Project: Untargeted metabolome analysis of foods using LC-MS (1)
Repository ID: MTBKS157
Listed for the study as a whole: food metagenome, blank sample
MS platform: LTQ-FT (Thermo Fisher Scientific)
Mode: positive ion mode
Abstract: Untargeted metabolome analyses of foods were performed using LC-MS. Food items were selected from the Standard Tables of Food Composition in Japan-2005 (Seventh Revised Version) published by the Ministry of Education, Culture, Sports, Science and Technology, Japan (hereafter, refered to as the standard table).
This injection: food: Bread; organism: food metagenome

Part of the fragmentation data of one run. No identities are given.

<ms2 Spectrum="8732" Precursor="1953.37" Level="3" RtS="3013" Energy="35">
<mz>1654.7075 1793.3933 1798.4829 1801.9602 1824.9192 1844.5625 1863.7690 1877.3235 1889.5879 1893.1204 1915.6174 1916.5129 1919.7852 1923.6394 1924.4402 1925.9456 1927.7488 1931.1672 1933.5759 1935.1624 1940.5725 1949.1667</mz>
<int>4.4 6.7 2.1 14.9 2.1 2.0 6.3 36.8 2.0 2.8 17.7 37.0 50.3 5.1 3.8 37.6 2.2 7.4 6.7 24.5 12.4 100.0</int>
</ms2>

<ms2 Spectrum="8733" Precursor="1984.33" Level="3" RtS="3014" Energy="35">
<mz>1778.2991 1826.1165 1845.6021 1857.6057 1866.5276 1872.1116 1891.9221 1903.3438 1915.5374 1922.6987 1923.4309 1927.5295 1944.0381 1957.9570 1961.0432 1965.7415 1968.8518 1973.1687 1976.7888 1977.6106 1978.6611 1980.4988</mz>
<int>78.1 54.1 32.1 19.5 11.4 22.4 15.6 22.9 12.2 28.8 15.3 11.5 15.5 44.4 22.8 100.0 11.8 30.6 10.1 52.4 15.1 15.0</int>
</ms2>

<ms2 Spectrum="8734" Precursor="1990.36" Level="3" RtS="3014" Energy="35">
<mz>1822.5417 1880.7000 1893.1367 1902.3164 1911.4353 1926.0208 1930.7874 1935.0056 1939.7756 1942.9758 1954.7781 1960.5789 1968.5537 1969.2288 1970.1443 1972.0452 1973.2744 1973.9788 1980.8340 1983.5208 1984.1235 1985.4675</mz>
<int>4.5 16.8 10.8 3.1 9.3 6.2 7.3 2.7 26.3 9.4 17.6 9.8 4.0 26.8 8.6 100.0 2.8 15.7 2.9 16.6 8.8 9.0</int>
</ms2>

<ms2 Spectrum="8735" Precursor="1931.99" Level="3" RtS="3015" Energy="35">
<mz>1306.9412 1536.8674 1646.8669 1765.6162 1797.2131 1825.0659 1837.9897 1848.4739 1866.8105 1882.6519 1886.0022 1896.6931 1909.3455 1917.9917 1922.6990 1926.3625 1930.2278</mz>
<int>2.7 2.0 2.3 4.1 6.4 8.8 4.8 2.6 4.5 22.5 100.0 2.4 43.9 30.5 2.5 51.6 11.5</int>
</ms2>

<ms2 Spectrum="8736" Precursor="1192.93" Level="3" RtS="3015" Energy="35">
<mz>439.0022 813.5519 903.5266 922.2386 1059.5221 1103.5535 1117.5806 1126.1018 1135.6599 1136.3026 1140.8320 1142.8125 1147.5012 1148.3167 1155.3141 1174.9260</mz>
<int>4.8 9.5 33.6 11.7 5.3 20.4 55.3 100.0 20.7 18.8 30.1 13.4 16.0 8.1 91.8 89.7</int>
</ms2>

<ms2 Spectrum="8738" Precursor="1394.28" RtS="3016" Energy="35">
<mz>701.3870 797.8433 890.2959 1022.6112 1159.7881 1195.7012 1265.7461 1332.9952 1359.2961 1375.5808 1377.0494 1379.7433</mz>
<int>45.5 10.5 29.5 51.2 27.6 16.0 11.5 16.2 41.2 15.5 100.0 24.8</int>
</ms2>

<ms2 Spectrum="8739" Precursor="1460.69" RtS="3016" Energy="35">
<mz>535.3915 563.2880 674.8419 1085.3950 1203.2070 1315.9697 1329.7847 1332.3927 1363.8202 1433.3136 1438.0179</mz>
<int>21.3 39.6 64.9 46.9 78.2 100.0 29.2 48.8 60.1 98.9 27.4</int>
</ms2>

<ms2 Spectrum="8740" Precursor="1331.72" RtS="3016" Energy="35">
<mz>615.5986 701.4850 766.3387 864.6086 1005.1292 1292.5406 1313.6941</mz>
<int>46.6 26.2 30.1 100.0 61.7 20.5 46.5</int>
</ms2>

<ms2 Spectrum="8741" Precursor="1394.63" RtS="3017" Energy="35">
<mz>796.3701 824.5953 929.2299 934.3370 994.6080 1024.2618 1052.6061 1141.3824 1297.0026 1369.4663 1375.7662 1376.8518 1377.7191</mz>
<int>67.4 66.5 47.6 48.3 29.3 76.9 21.6 59.5 98.7 20.5 40.9 100.0 82.4</int>
</ms2>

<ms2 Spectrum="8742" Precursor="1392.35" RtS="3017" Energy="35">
<mz>723.8184 1021.6724 1373.9409</mz>
<int>92.5 87.5 100.0</int>
</ms2>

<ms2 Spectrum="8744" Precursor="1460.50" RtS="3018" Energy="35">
<mz>638.6769 700.9023 764.3580 1050.6532 1104.7290 1203.0931 1350.8469 1363.6715 1419.2321 1432.1851</mz>
<int>26.2 18.9 100.0 17.0 71.7 43.7 19.0 69.4 71.2 22.8</int>
</ms2>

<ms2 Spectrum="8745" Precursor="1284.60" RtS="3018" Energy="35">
<mz>667.8186 744.1799 771.8791 778.4835 970.6187 1040.4724 1059.8354 1120.6489 1148.4280 1160.3158 1209.5803 1210.5430 1212.1388 1214.8125 1225.6110 1229.2207 1243.6042 1249.9891 1263.8467 1266.3240 1269.8574 1272.0791</mz>
<int>17.6 17.8 14.7 13.8 19.3 37.3 43.7 47.4 35.7 13.6 20.2 45.1 13.6 48.9 22.0 22.4 20.6 19.8 100.0 61.3 19.4 32.5</int>
</ms2>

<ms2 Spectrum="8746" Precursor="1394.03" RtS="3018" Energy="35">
<mz>570.2913 693.0367 748.6367 1072.0105 1215.7859 1247.9453 1267.6714 1292.4409 1358.7258 1362.1537 1365.7830 1377.0311</mz>
<int>37.6 12.5 100.0 14.0 34.3 48.2 37.6 24.9 51.4 32.2 30.0 36.5</int>
</ms2>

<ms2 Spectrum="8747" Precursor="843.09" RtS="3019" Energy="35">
<mz>363.1064 516.6125 543.3013 580.7402 605.5457 613.4633 623.1429 645.2651 674.4016 683.8209 696.3800 709.3056 747.1516 790.6741 802.1656 810.4681 813.5508 814.9349 824.7632 825.5066 828.6426 832.4487</mz>
<int>17.0 18.4 22.2 15.7 46.7 15.7 21.4 18.9 32.4 34.2 15.6 36.9 27.6 27.6 39.9 58.8 80.8 23.3 17.7 100.0 69.4 39.6</int>
</ms2>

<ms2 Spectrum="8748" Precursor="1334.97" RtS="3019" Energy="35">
<mz>598.9302 774.5515 1023.6691 1291.8621 1306.7957 1316.9150</mz>
<int>9.0 14.5 17.0 30.7 100.0 75.6</int>
</ms2>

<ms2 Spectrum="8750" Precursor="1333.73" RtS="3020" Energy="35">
<mz>983.5505 1162.2717 1254.0337 1316.7419 1318.8518</mz>
<int>22.1 34.9 30.2 18.1 100.0</int>
</ms2>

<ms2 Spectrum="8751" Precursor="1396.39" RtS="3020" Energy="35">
<mz>1147.8202 1172.6428 1205.7593 1317.6328 1323.1345 1351.8400 1363.1873 1378.5614</mz>
<int>31.1 36.9 26.2 20.0 14.7 16.9 100.0 73.7</int>
</ms2>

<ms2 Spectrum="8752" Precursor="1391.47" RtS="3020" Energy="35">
<mz>647.3434 951.8289 1048.9637 1097.0762 1147.8260 1153.4156 1158.5776 1200.9128 1205.3704 1336.6215 1355.5812 1373.6648 1374.3749</mz>
<int>46.4 38.2 46.2 58.3 100.0 37.1 60.1 42.1 23.5 72.4 35.8 67.0 47.9</int>
</ms2>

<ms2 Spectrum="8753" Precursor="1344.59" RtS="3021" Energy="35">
<mz>467.7542 770.1068 1049.6467 1230.2168 1266.8940 1271.4993 1316.9834</mz>
<int>16.2 23.3 66.8 15.9 90.9 100.0 43.2</int>
</ms2>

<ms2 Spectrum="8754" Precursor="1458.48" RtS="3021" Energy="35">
<mz>1294.6279 1306.8694 1345.0389 1349.2461 1389.9247 1421.7284 1433.7988 1440.0021 1442.9781 1449.9646</mz>
<int>23.3 11.0 21.9 11.0 3.6 5.5 11.3 5.9 100.0 10.3</int>
</ms2>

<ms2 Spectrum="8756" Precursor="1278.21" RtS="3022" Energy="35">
<mz>355.2231 728.0186 900.3046 1116.5487 1191.5088 1197.9829 1252.8894 1259.5520</mz>
<int>72.4 100.0 75.3 40.0 60.6 20.6 48.2 25.7</int>
</ms2>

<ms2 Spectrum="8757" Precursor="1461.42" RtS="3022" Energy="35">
<mz>400.7941 484.3233 536.9965 677.3019 691.7109 1031.5416 1316.4893 1343.9480 1362.4858 1363.4468 1396.2501 1442.4386 1443.2413 1444.3251</mz>
<int>8.1 15.8 12.0 7.5 5.6 14.9 13.3 8.2 7.5 9.4 14.4 100.0 9.5 35.8</int>
</ms2>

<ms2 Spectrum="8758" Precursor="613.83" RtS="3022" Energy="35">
<mz>213.1796 325.1494 337.3629 375.1907 383.0436 421.2609 429.3113 432.1237 553.0905 557.4744 570.2886 577.4752 578.2885 583.7181 590.4009 595.3869 596.2310 602.2559</mz>
<int>14.9 17.8 9.3 27.2 32.5 13.1 44.3 23.1 28.2 100.0 20.6 62.9 12.1 92.9 53.7 50.4 35.2 46.4</int>
</ms2>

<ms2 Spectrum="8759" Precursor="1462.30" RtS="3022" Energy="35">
<mz>485.3776 516.8478 563.3474 882.5717 906.7017 1031.4679 1081.6818 1201.8527 1230.9958 1238.8613 1248.2156 1316.8682 1317.8816 1328.7618 1344.8591 1348.4426 1362.7034 1363.4670 1445.5593</mz>
<int>13.1 21.4 37.3 47.0 70.8 23.6 46.4 22.2 12.3 100.0 6.8 26.0 12.6 33.9 13.5 52.9 12.3 24.4 16.8</int>
</ms2>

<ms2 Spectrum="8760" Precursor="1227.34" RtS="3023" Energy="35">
<mz>470.4531 620.6804 697.0286 698.2430 705.9241 836.8593 871.5861 910.0267 910.6322 922.8826 924.2511 944.9155 983.0433 1001.7227 1016.1511 1019.6447 1085.9858 1098.4150 1122.9636 1187.0300 1196.4968 1210.7021</mz>
<int>21.7 68.6 51.7 36.3 25.0 35.6 34.8 47.5 26.6 21.7 20.7 27.4 24.1 23.3 25.2 31.2 100.0 62.4 25.0 38.4 23.9 38.3</int>
</ms2>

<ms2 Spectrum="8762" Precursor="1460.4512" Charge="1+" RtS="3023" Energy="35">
<mz>460.1657 506.5482 734.7335 939.6279 997.7078 1023.7654 1084.5127 1102.9360 1136.5072 1202.7334 1298.8093 1312.5707 1316.1671 1343.7439 1360.8866 1362.0662 1393.7437 1425.9103 1435.5544 1443.1698</mz>
<int>15.2 14.4 26.2 69.6 50.2 15.6 92.4 18.0 10.7 77.0 16.7 10.7 53.4 24.9 53.8 56.1 100.0 21.4 17.5 65.5</int>
</ms2>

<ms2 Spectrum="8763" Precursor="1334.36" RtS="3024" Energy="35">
<mz>448.5757 561.5880 565.2675 1261.6885</mz>
<int>45.2 85.4 42.4 100.0</int>
</ms2>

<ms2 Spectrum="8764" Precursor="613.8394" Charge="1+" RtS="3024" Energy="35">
<mz>329.6608 342.4203 403.1907 540.0865 555.9521 568.0145 578.2901 585.8703 586.7492 595.4002</mz>
<int>30.2 24.9 26.0 17.4 11.9 28.0 37.9 52.2 36.2 100.0</int>
</ms2>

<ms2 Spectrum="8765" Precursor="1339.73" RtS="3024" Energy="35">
<mz>651.0729 730.8424 751.0057 806.6213 853.5722 1018.5286 1043.7303 1094.8530 1216.9237 1226.9602 1231.7400 1251.3035 1254.9351 1266.6188 1296.9343 1303.5504 1304.5275 1311.4915</mz>
<int>21.5 16.1 26.0 17.1 38.3 29.6 28.8 31.4 100.0 54.6 27.3 18.8 12.5 59.1 16.1 12.5 43.0 47.0</int>
</ms2>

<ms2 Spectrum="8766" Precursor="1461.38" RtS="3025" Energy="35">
<mz>444.7371 650.8521 691.6805 731.1690 742.7891 776.7330 815.3952 872.8588 904.4402 915.1586 973.9888 1033.1066 1217.7604 1295.4043 1361.6577 1381.9912 1443.9655</mz>
<int>35.1 61.5 24.5 47.1 67.7 60.3 16.6 30.6 34.7 32.6 24.5 61.5 100.0 85.5 84.8 84.3 73.9</int>
</ms2>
